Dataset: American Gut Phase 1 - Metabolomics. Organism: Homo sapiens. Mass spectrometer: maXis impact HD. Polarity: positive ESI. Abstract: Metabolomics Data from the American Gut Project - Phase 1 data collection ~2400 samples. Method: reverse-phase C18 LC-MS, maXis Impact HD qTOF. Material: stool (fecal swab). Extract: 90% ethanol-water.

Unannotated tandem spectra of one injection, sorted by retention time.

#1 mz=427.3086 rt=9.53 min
**Strong, >10%** 427.3074
**Weak, <10%** 107.0811	268.2587	318.2617	396.0058	380.1869	103.9836	408.3762	410.1999	258.8923	257.1218	281.1941	388.7801	407.2725	425.2856	80.9515	406.9871

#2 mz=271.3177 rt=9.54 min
**Strong, >10%** 189.1065	200.1979	86.1041	173.0979	254.2469

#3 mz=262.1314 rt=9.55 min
**Strong, >10%** 204.9870	245.1541	152.0719	218.0878	90.9781

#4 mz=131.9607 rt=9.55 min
**Strong, >10%** 121.9663	131.9608	86.0970
**Weak, <10%** 123.9652

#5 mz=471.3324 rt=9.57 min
**Strong, >10%** 471.3279
**Weak, <10%** 306.2617	468.5732	427.2721	137.0084	301.0102	313.3395	332.9563	182.1273	229.2168	421.1497	469.4109	260.9984	362.2280	241.9496	436.0962	410.3797

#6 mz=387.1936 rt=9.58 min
**Strong, >10%** 387.1991	385.2534	341.1921	330.1573
**Weak, <10%** 80.9484	283.1534	81.0685	190.9021	212.9931

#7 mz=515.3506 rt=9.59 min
**Strong, >10%** 515.3515
**Weak, <10%** 190.9068	181.9493	513.6863	512.5062	228.1988	332.9615	491.5358	360.9183	457.1875	473.3268	513.5339	256.2726	262.1285	299.0688	267.1197	327.1996	513.3427	338.0310	486.2494	127.0824	227.1899	265.1029	367.2453	423.2322	459.3097	513.4953	328.9568

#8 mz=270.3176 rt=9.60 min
**Strong, >10%** 270.3152	85.1016	229.1305
**Weak, <10%** 77.0454	119.0836	135.0023	186.1024	253.0697	184.8876	233.0404

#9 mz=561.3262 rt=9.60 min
**Strong, >10%** 559.3839	561.3300	559.5191	310.3109	515.3162	282.2793
**Weak, <10%** 516.3298	223.1330	533.3073	311.2973	202.1168	447.0433	559.1323	134.0729	208.9103	457.2354	370.3527	344.7736	399.2222	196.1161	558.3683	479.3222	483.7104	531.3582	558.6871	327.3194	329.2437	158.9624

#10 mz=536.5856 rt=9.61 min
**Strong, >10%** 536.5781	282.2845	533.3312	284.2982
**Weak, <10%** 172.9806	299.2952	161.0847	282.3458	517.3801	283.2424	285.3023	533.4811	282.1069	304.0982	534.3268	243.9385	190.9015	284.3345	367.1724	477.2404	534.5934	111.1135	284.2564	301.0686	311.1668	489.8086	203.0633	303.1168

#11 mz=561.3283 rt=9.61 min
**Strong, >10%** 561.3234	559.3738	559.5213	310.3141	515.3192	282.2811
**Weak, <10%** 559.2944	191.9100	309.3254	447.4311	158.9599	225.8838	502.4287	396.0922	521.7570	177.1124	223.8865	253.1470	351.0684	558.2519	307.3143	327.3424	417.2261	557.8829	394.3064	310.1323	377.2816	474.2827

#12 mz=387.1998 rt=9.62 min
**Strong, >10%** 387.2004	385.2576
**Weak, <10%** 80.9491	341.1860	165.0545	263.8151	82.9482	385.1822	371.2298	324.3349	333.1782	208.0798	319.9623	90.9777	313.1413	213.0181	259.1328	250.1327	244.8475	311.2432	342.1961

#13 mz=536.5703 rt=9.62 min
**Strong, >10%** 536.5754	282.2802	281.3016	284.2984	533.3986
**Weak, <10%** 533.3435	494.3520	150.9331	371.0231	359.2042	388.7367	251.0388	299.3047	300.3108	533.4966	534.9312	133.0891	534.3510	389.1694	416.8126	233.0302	372.1367	310.3373	283.2885	274.9926	275.1166	366.2399	371.1631

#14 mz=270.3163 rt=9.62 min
**Strong, >10%** 270.3176
**Weak, <10%** 227.2553	97.1009	109.0992	171.0626	213.0138

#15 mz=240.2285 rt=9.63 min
**Strong, >10%** 195.0853	198.2246	99.1186	133.0872	100.1004	100.1146

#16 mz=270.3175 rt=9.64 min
**Strong, >10%** 270.3167
**Weak, <10%** 113.9615	101.0675	119.0849	141.1618	137.0850	100.0651	135.0048	84.0857	109.1017	132.9855	162.9108	227.0651	158.9816

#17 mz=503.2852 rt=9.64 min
**Strong, >10%** 503.2858	457.2915
**Weak, <10%** 500.3582	200.8624	442.9701	501.3517	321.2408	140.0702	219.0613	337.1598	360.8884	437.1718	139.0716	245.1131	277.2484	302.8255	338.1234	266.9257	412.2745	169.0412	487.2560	287.8365	300.7986	324.3190	411.2648

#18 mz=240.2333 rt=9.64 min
**Strong, >10%** 240.2294	198.2227	85.1027	123.0816	141.0927	114.1320	238.2512

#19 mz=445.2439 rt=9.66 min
**Strong, >10%** 445.2429	443.3272
**Weak, <10%** 107.9696	399.2231	205.1058	425.3065	140.9064	232.8981	401.9926	221.0453	245.8948	442.3224	203.9836	231.8500	442.2866	425.2287

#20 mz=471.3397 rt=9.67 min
**Strong, >10%** 469.3004	428.9778	468.4363	164.1516	303.2014	300.9675	451.3661	387.0267	82.9449	286.7920	130.1628	425.2770	278.0229	209.0743	283.9230	468.8131	469.1612	247.1711	323.3160	300.7730	424.3559	469.4094	370.2396

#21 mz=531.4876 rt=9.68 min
**Strong, >10%** 531.4893	529.3500
**Weak, <10%** 140.0717	159.1198	216.9213	119.0862	181.9517	356.1245	307.2216	366.9683	323.8875	433.7614	172.0486	411.2653	190.9010	529.2175	195.1147	291.1188	133.0848	476.2936	147.0007	471.8066	529.2480	183.1735	226.9500	290.2795	529.0276

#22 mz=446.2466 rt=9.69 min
**Strong, >10%** 446.2483	399.2403	444.2965	443.2958	444.3318	341.1987	443.3461	310.9782	218.1301	177.1257	400.2347	150.1360	443.2635	444.1114	239.1302	360.0331	400.2617	219.0591	316.9806	249.1357	381.0407

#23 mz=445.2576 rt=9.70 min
**Strong, >10%** 399.2460	443.3061	341.1857	152.0610	90.9770	226.9488	107.9722	378.2574	81.9283	300.9729	404.9797

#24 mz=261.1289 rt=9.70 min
**Strong, >10%** 261.1299
**Weak, <10%** 124.0850	220.1707

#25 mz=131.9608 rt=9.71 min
**Strong, >10%** 121.9656	131.9622	86.0969
**Weak, <10%** 123.9669	122.9712	121.9065	103.9542

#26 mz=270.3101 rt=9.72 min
**Strong, >10%** 116.0322	172.0903	213.0904	91.9781	268.2663

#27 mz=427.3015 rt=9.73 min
**Strong, >10%** 427.3032
**Weak, <10%** 425.2873	90.9794	98.1140	236.0563	135.0809	425.0136	269.1879	384.9653	189.0904	273.1080	205.0968	337.3889	123.0459	157.0875	348.9715	357.1506	167.0586	317.2416	231.2672	242.9004	312.1719	284.9697	290.2546

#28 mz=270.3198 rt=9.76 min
**Strong, >10%** 270.3159
**Weak, <10%** 135.0069	189.1124	196.2153	254.2447	90.9760	132.9862	192.1832	211.0132

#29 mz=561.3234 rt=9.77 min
**Strong, >10%** 561.3292	559.3773	559.5158	282.2752	515.3255
**Weak, <10%** 184.8885	310.3120	385.1895	355.0551	522.9835	559.3024	162.9937	298.2558	558.5291	517.3195	372.1441	390.1265	516.3160	88.0499	269.1523	279.2855	344.7744	559.1259	537.3539	391.0025	458.2886	490.0526	329.2049

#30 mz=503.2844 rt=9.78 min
**Strong, >10%** 503.2851	457.2755
**Weak, <10%** 501.3380	501.3911	153.0104	139.0780	163.8775	184.8789	411.0938	183.9026	185.1562	235.1010	329.1430	458.2759	464.0392	326.0973	107.9703	336.8697	320.2584	386.8062	257.2697	399.2176	459.2685	366.9413
